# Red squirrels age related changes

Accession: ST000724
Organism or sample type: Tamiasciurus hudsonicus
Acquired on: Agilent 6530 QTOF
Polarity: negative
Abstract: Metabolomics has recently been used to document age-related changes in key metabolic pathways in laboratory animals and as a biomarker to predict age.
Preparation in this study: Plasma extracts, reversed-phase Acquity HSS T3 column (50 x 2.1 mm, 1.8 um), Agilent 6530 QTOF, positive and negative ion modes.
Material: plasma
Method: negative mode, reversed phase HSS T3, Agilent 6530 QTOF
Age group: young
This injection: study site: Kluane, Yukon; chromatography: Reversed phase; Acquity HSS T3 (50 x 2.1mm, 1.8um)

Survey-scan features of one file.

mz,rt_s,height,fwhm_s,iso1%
208.058,41,1.9e3,3,-
329.109,41,1.8e3,2,-
271.056,41,1.7e3,3,-
463.914,41,1.7e3,3,-
110.977,41,1.6e3,3,-
272.055,41,1.3e3,6,-
126.020,41,9.4e3,4,-
162.978,41,6.6e3,4,-
131.044,41,4.2e3,4,-
201.989,41,3.8e3,4,-
459.916,41,2.4e3,5,-
159.075,41,1.8e3,4,-
517.874,41,1.8e3,3,-
103.004,41,1.7e3,7,-
251.072,41,1.3e3,7,-
163.059,42,9.2e3,4,-
201.802,42,5.4e3,8,-
137.035,42,3.0e3,6,-
220.938,42,1.9e3,2,-
198.808,42,1.4e3,9,-
404.104,42,1.3e3,3,-
140.996,42,9.9e3,4,-
116.035,42,9.0e3,4,-
267.071,42,7.0e3,4,-
116.071,42,6.5e3,9,-
158.043,42,4.7e3,7,-
142.993,42,3.6e3,3,-
260.885,42,2.8e3,4,-
400.830,42,2.8e3,3,-
262.881,42,2.6e3,7,-
122.986,42,2.3e3,3,-
338.109,42,2.2e3,4,-
418.071,42,1.6e3,3,-
282.914,43,9.8e3,3,-
146.965,43,6.1e3,4,-
284.911,43,5.6e3,3,-
342.870,43,5.5e3,3,-
313.022,43,5.2e3,3,-
202.926,43,5.2e3,3,-
306.058,43,4.6e3,3,-
